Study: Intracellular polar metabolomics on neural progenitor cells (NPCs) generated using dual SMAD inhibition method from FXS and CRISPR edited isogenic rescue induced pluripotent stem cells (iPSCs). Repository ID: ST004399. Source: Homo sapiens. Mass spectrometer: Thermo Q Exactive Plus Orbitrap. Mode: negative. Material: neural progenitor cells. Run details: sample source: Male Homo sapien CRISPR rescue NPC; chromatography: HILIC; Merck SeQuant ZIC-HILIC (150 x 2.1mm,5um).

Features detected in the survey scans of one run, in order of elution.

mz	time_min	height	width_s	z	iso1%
120.995	7.72	9.8e4	13	-	-
114.018	7.72	9.2e4	7	-	-
156.029	7.72	9.1e4	13	-	-
199.072	7.72	9.0e4	9	-	-
89.013	7.72	8.9e4	6	-	-
156.066	7.72	7.8e4	7	-	-
221.067	7.72	7.7e4	7	-	-
230.104	7.72	7.6e4	13	-	-
364.106	7.72	7.6e4	7	-	-
400.080	7.73	1.7e5	13	1	16
256.059	7.73	1.2e5	9	-	-
245.078	7.73	9.9e4	7	-	-
332.045	7.75	7.7e5	9	1	12
134.894	7.75	7.1e5	20	-	-
369.121	7.75	5.4e5	5	1	16
145.013	7.75	5.2e5	40	-	-
243.044	7.75	2.8e5	7	1	18
169.833	7.75	1.9e5	7	-	-
167.836	7.75	1.5e5	7	-	-
368.125	7.75	1.4e5	5	-	-
171.831	7.75	1.1e5	6	-	-
427.126	7.75	1.1e5	8	1	14
150.041	7.75	1.0e5	33	-	-
154.050	7.75	7.9e4	7	-	-
226.012	7.75	6.2e5	9	1	10
380.093	7.75	1.8e5	12	1	23
249.055	7.75	7.7e4	11	-	-
111.008	7.77	9.1e5	31	-	-
73.028	7.77	8.4e5	24	-	-
208.985	7.77	8.2e5	26	1	9
199.804	7.77	7.9e5	9	-	-
379.101	7.77	6.3e5	13	1	15
142.050	7.77	4.0e5	43	-	-
164.835	7.77	3.6e5	9	-	-
215.024	7.77	3.2e5	13	-	-
201.801	7.77	2.0e5	9	-	-
135.970	7.77	1.8e5	38	-	-
168.835	7.77	9.3e4	6	-	-
117.055	7.77	8.0e4	17	-	-
160.060	7.80	2.8e5	24	-	-
295.007	7.80	2.4e5	21	-	-
94.976	7.80	1.4e5	6	-	-
100.011	7.80	1.1e5	16	-	-
275.000	7.80	1.0e5	17	-	-
293.010	7.82	6.7e5	21	-	-
193.065	7.82	4.5e5	11	-	-
72.008	7.82	1.7e5	17	-	-
385.116	7.82	1.1e5	9	-	-
157.086	7.82	7.8e4	7	-	-
257.819	7.82	4.3e5	5	-	-
255.822	7.82	4.0e5	6	-	-
211.001	7.84	3.4e5	10	-	-
144.056	7.84	3.1e5	6	-	-
216.088	7.84	3.1e5	30	-	-
198.078	7.84	2.7e5	26	-	-
183.067	7.84	2.2e5	13	-	-
228.089	7.84	1.6e5	13	-	-
178.061	7.84	1.4e5	6	-	-
212.093	7.84	1.4e5	6	-	-
255.100	7.84	1.3e5	13	-	-
195.059	7.84	1.2e5	6	-	-
259.816	7.84	1.2e5	6	-	-
138.055	7.84	1.1e5	26	-	-
215.056	7.84	9.9e4	6	-	-
148.062	7.84	9.1e4	6	-	-
244.083	7.84	9.0e4	24	-	-
222.078	7.84	8.4e4	4	-	-
109.028	7.84	8.4e4	13	-	-
199.061	7.84	8.1e4	6	-	-
257.115	7.84	7.6e4	13	-	-
664.119	7.87	7.9e5	11	1	24
137.023	7.87	1.3e5	67	-	-
163.049	7.87	1.2e5	18	-	-
176.009	7.87	1.0e5	6	-	-
148.014	7.87	1.0e5	16	-	-
382.104	7.87	1.0e5	13	-	-
299.025	7.87	8.3e4	13	-	-
185.111	7.87	7.9e4	10	-	-
383.100	7.87	4.1e5	12	1	15
152.045	7.89	1.2e5	7	-	-
86.032	7.89	1.1e5	17	-	-
100.003	7.89	9.8e4	14	-	-
177.040	7.91	2.6e5	16	-	-
299.118	7.91	1.2e5	9	-	-
130.086	7.94	4.2e5	221	-	-
116.070	7.94	3.1e5	71	-	-
479.118	7.94	2.5e5	14	-	-
110.071	7.94	1.3e5	11	-	-
334.126	7.94	1.3e5	9	-	-
194.905	7.94	1.3e5	18	-	-
155.058	7.94	1.2e5	11	-	-
157.030	7.94	1.2e5	11	-	-
153.030	7.94	1.1e5	14	-	-
164.071	7.94	9.1e4	17	-	-
366.142	7.94	8.8e4	20	-	-
143.070	7.94	7.6e4	14	-	-
168.066	7.94	7.5e4	7	-	-
298.114	7.94	8.6e5	13	-	-
466.168	7.94	9.6e4	13	1	19
292.016	7.94	9.5e4	10	-	-
258.062	7.94	8.8e4	10	-	-
481.114	7.94	8.5e4	14	1	24
328.028	7.94	8.1e4	11	-	-
121.051	7.96	9.1e5	9	-	-
91.029	7.96	7.4e5	7	-	-
148.051	7.96	6.8e5	7	-	-
157.051	7.96	6.7e5	13	-	-
122.035	7.96	6.5e5	7	-	-
134.035	7.96	6.2e5	7	-	-
171.005	7.96	6.1e5	11	-	-
171.067	7.96	6.0e5	9	-	-
133.051	7.96	5.8e5	6	-	-
159.067	7.96	5.4e5	14	-	-
105.045	7.96	5.2e5	7	-	-
175.061	7.96	4.3e5	7	-	-
141.018	7.96	4.0e5	6	-	-
357.142	7.96	3.9e5	14	-	-
137.035	7.96	3.8e5	17	-	-
150.066	7.96	3.7e5	14	-	-
189.077	7.96	3.5e5	14	-	-
162.066	7.96	3.0e5	14	-	-
202.072	7.96	3.0e5	24	-	-
94.029	7.96	2.9e5	31	-	-
172.062	7.96	2.9e5	6	-	-
177.077	7.96	2.8e5	11	-	-
95.024	7.96	2.8e5	6	-	-
187.061	7.96	2.7e5	18	-	-
146.071	7.96	2.7e5	7	-	-
160.051	7.96	2.6e5	7	-	-
124.050	7.96	2.5e5	14	-	-
93.045	7.96	2.4e5	14	-	-
146.035	7.96	2.3e5	6	-	-
141.979	7.96	2.3e5	14	-	-
116.024	7.96	2.2e5	11	-	-
210.078	7.96	2.2e5	13	-	-
201.077	7.96	2.2e5	6	-	-
119.024	7.96	2.2e5	6	-	-
214.073	7.96	2.2e5	14	-	-
138.066	7.96	1.8e5	6	-	-
211.083	7.96	1.7e5	13	-	-
133.040	7.96	1.7e5	13	-	-
217.083	7.96	1.5e5	16	-	-
318.096	7.96	1.5e5	12	-	-
135.055	7.96	1.5e5	26	-	-
139.050	7.96	1.5e5	13	-	-
123.019	7.96	1.5e5	6	-	-
185.082	7.96	1.5e5	13	-	-
174.066	7.96	1.4e5	7	-	-
110.975	7.96	1.3e5	31	-	-
196.062	7.96	1.3e5	16	-	-
193.072	7.96	1.3e5	27	-	-
205.072	7.96	1.2e5	17	-	-
239.105	7.96	1.2e5	5	-	-
138.030	7.96	1.1e5	9	-	-
204.088	7.96	1.1e5	7	-	-
164.082	7.96	1.1e5	9	-	-
169.051	7.96	1.0e5	9	-	-
232.083	7.96	9.5e4	16	-	-
307.115	7.99	5.9e5	13	1	14
136.050	7.99	5.5e5	13	-	-
97.028	7.99	4.8e5	94	-	-
93.008	7.99	3.6e5	24	-	-
130.050	7.99	3.4e5	43	-	-
108.019	7.99	3.0e5	6	-	-
82.040	7.99	2.9e5	13	-	-
110.035	7.99	2.9e5	13	-	-
310.126	7.99	2.1e5	8	1	9
99.019	7.99	2.0e5	11	-	-
94.976	7.99	1.9e5	9	-	-
283.114	7.99	1.5e5	7	-	-
97.039	7.99	1.5e5	11	-	-
108.055	7.99	1.5e5	13	-	-
150.030	7.99	1.3e5	7	-	-
188.057	7.99	1.3e5	13	-	-
76.003	7.99	1.3e5	7	-	-
152.046	7.99	1.2e5	6	-	-
180.059	7.99	1.2e5	13	-	-
197.021	7.99	1.1e5	13	-	-
209.056	7.99	1.0e5	7	-	-
242.052	7.99	9.1e4	7	-	-
383.052	7.99	8.0e4	13	-	-
242.080	7.99	8.9e4	13	-	-
154.946	8.01	7.7e5	17	-	-
72.992	8.01	4.7e5	28	-	-
112.987	8.01	2.7e5	44	-	-
239.140	8.01	2.2e5	27	-	-
118.979	8.01	2.1e5	14	-	-
256.095	8.01	1.8e5	9	-	-
148.990	8.01	1.5e5	11	-	-
766.108	8.01	1.5e5	11	-	-
268.104	8.01	1.4e5	9	-	-
221.012	8.01	1.2e5	17	-	-
428.215	8.01	1.2e5	10	1	23
445.083	8.01	8.8e4	11	-	-
237.091	8.03	7.4e5	17	1	9
83.012	8.03	5.6e5	48	-	-
361.007	8.03	5.2e5	10	1	13
382.551	8.03	3.7e5	12	1	5
247.039	8.03	3.2e5	16	1	7
106.980	8.03	2.7e5	23	-	-
